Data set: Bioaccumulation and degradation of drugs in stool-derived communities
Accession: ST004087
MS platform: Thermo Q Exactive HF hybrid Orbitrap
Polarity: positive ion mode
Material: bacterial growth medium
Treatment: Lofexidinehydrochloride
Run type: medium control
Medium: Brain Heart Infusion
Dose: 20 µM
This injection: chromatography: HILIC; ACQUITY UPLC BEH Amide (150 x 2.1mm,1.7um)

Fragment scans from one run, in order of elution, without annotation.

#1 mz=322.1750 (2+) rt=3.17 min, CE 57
**+++ (>30%)** 70.0656, 110.0716, 116.0708
**++ (10-30%)** 84.0812, 112.0870, 250.6460, 264.6440, 273.6490, 322.1762, 528.2800
**+ (<10%)** 83.0608, 93.0450, 235.1201, 294.1687

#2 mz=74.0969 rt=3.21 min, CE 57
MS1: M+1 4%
**+++ (>30%)** 74.0969
**++ (10-30%)** 56.0501
**+ (<10%)** 57.0342, 57.0705, 58.8799, 63.4071, 67.3487, 68.2382

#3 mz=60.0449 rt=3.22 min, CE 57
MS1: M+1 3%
**+++ (>30%)** 60.0450
**+ (<10%)** 60.0815

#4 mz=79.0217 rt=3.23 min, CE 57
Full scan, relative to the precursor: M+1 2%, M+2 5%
**+++ (>30%)** 63.9983, 79.0217
**++ (10-30%)** 61.0112
**+ (<10%)** 62.0191, 62.9905

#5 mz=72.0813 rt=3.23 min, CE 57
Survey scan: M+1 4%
**+++ (>30%)** 55.0548, 57.0579, 72.0813
**++ (10-30%)** 56.0501
**+ (<10%)** 53.0392

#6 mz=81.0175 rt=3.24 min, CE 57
**+++ (>30%)** 65.9941, 81.0175
**++ (10-30%)** 63.0070
**+ (<10%)** 64.0148, 64.9862

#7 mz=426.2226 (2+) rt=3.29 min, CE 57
**+++ (>30%)** 70.0657, 110.0715, 426.2216
**++ (10-30%)** 83.0609, 93.0451, 95.0608, 156.0771, 211.1193, 235.1196, 253.1299, 599.3156
**+ (<10%)** 158.1386, 228.1482, 357.6915

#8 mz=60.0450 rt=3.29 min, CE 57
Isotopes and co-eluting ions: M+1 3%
**+++ (>30%)** 60.0450
**+ (<10%)** 52.6242, 54.9691, 58.0157

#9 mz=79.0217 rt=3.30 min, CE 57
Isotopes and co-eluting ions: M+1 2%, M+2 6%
**+++ (>30%)** 63.9983, 79.0217
**++ (10-30%)** 61.0112
**+ (<10%)** 62.0191, 62.9905

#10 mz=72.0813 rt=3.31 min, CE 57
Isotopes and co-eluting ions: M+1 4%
**+++ (>30%)** 55.0548, 57.0579, 72.0813
**+ (<10%)** 53.0392, 56.0500

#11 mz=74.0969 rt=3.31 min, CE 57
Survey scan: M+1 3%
**+++ (>30%)** 74.0969
**++ (10-30%)** 56.0501
**+ (<10%)** 50.1724, 57.0341, 57.0704, 61.0991, 69.1740

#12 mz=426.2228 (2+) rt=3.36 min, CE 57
**+++ (>30%)** 70.0656, 110.0716, 426.2234
**++ (10-30%)** 83.0610, 93.0456, 131.1509, 156.0770, 211.1195, 253.1297, 599.3168
**+ (<10%)** 62.0567, 69.1598, 106.5647, 172.9696

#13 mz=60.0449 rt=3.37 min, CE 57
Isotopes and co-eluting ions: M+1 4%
**+++ (>30%)** 60.0450
**+ (<10%)** 60.0813

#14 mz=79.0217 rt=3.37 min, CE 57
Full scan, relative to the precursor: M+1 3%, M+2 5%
**+++ (>30%)** 63.9983, 79.0217
**++ (10-30%)** 61.0113
**+ (<10%)** 62.0191, 62.9906

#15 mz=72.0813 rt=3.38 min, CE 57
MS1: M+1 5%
**+++ (>30%)** 55.0548, 57.0579, 72.0813
**++ (10-30%)** 56.0501
**+ (<10%)** 53.0393

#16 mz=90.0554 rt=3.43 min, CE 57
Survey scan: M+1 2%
**+++ (>30%)** 72.0810, 90.0553
**++ (10-30%)** 73.0163

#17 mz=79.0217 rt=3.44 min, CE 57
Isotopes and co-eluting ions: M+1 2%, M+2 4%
**+++ (>30%)** 63.9983, 79.0217
**++ (10-30%)** 61.0112
**+ (<10%)** 62.0190, 62.9905

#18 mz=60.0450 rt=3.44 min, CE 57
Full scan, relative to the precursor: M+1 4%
**+++ (>30%)** 60.0450
**+ (<10%)** 60.0814

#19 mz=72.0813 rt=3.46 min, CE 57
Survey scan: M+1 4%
**+++ (>30%)** 55.0548, 57.0579, 72.0813
**++ (10-30%)** 56.0501
**+ (<10%)** 53.0392

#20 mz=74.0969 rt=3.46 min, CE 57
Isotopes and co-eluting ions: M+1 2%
**+++ (>30%)** 74.0969
**++ (10-30%)** 56.0501
**+ (<10%)** 57.0341, 57.0705

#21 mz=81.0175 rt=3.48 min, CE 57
**+++ (>30%)** 65.9941, 81.0175
**++ (10-30%)** 63.0070
**+ (<10%)** 62.9710, 64.0148

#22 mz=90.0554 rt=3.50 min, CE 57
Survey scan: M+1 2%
**+++ (>30%)** 72.0812, 90.0552
**++ (10-30%)** 65.7440, 80.7438

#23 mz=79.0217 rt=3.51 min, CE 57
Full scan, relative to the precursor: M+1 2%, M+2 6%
**+++ (>30%)** 63.9983, 79.0217
**++ (10-30%)** 61.0112
**+ (<10%)** 62.0191, 62.9905

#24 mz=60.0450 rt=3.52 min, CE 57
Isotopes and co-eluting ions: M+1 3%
**+++ (>30%)** 60.0450
**+ (<10%)** 54.6458, 56.1455

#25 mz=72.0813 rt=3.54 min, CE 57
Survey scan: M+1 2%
**+++ (>30%)** 55.0548, 57.0579, 72.0813
**++ (10-30%)** 56.0500
**+ (<10%)** 53.0392

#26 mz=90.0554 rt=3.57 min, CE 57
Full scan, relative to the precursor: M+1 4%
**+++ (>30%)** 72.0811, 90.0554

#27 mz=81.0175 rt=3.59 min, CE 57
**+++ (>30%)** 65.9941, 81.0175
**++ (10-30%)** 63.0070
**+ (<10%)** 64.0148, 64.9863

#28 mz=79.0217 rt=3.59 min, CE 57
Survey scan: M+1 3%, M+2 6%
**+++ (>30%)** 63.9983, 79.0217
**++ (10-30%)** 61.0112
**+ (<10%)** 62.0191, 62.9905

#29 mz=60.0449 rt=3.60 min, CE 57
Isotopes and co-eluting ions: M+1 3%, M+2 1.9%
**+++ (>30%)** 60.0450
**+ (<10%)** 50.2056

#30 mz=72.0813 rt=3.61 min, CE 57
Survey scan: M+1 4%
**+++ (>30%)** 55.0548, 57.0579, 72.0813
**++ (10-30%)** 56.0501
**+ (<10%)** 53.0392

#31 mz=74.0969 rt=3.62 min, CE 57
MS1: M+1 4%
**+++ (>30%)** 74.0969
**++ (10-30%)** 56.0501
**+ (<10%)** 51.1538, 57.0341, 57.0705

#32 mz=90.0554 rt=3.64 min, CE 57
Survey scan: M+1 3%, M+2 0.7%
**+++ (>30%)** 63.7028, 72.0812, 81.1339, 84.0275, 85.5179, 90.0554

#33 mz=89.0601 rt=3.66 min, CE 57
**+++ (>30%)** 51.6509, 71.7670, 72.0451, 79.0500

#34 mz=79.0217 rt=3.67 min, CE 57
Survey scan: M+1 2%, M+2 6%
**+++ (>30%)** 63.9983, 79.0217
**++ (10-30%)** 61.0112
**+ (<10%)** 62.0190, 62.9904

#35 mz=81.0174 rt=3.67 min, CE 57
**+++ (>30%)** 65.9941, 81.0175
**++ (10-30%)** 63.0071
**+ (<10%)** 54.0345, 64.0148

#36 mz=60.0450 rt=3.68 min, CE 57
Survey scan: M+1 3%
**+++ (>30%)** 60.0450
**+ (<10%)** 60.0814

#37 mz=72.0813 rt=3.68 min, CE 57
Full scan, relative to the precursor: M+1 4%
**+++ (>30%)** 55.0548, 57.0579, 72.0813
**+ (<10%)** 53.0392, 56.0501

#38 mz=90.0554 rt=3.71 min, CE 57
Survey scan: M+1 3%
**+++ (>30%)** 72.0812, 80.4791, 84.8229, 90.0553

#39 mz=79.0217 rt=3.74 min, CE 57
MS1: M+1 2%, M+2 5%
**+++ (>30%)** 63.9983, 79.0217
**++ (10-30%)** 61.0112
**+ (<10%)** 62.0191, 62.9905

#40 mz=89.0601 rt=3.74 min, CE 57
**+++ (>30%)** 61.2006, 68.8500, 72.0449

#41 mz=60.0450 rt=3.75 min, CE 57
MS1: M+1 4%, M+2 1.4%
**+++ (>30%)** 60.0450
**+ (<10%)** 60.0814

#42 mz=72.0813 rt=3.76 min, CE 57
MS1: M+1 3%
**+++ (>30%)** 55.0548, 57.0579, 72.0813
**++ (10-30%)** 56.0500
**+ (<10%)** 53.0391

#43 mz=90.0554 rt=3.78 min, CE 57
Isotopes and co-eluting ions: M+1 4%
**+++ (>30%)** 72.0813, 90.0555
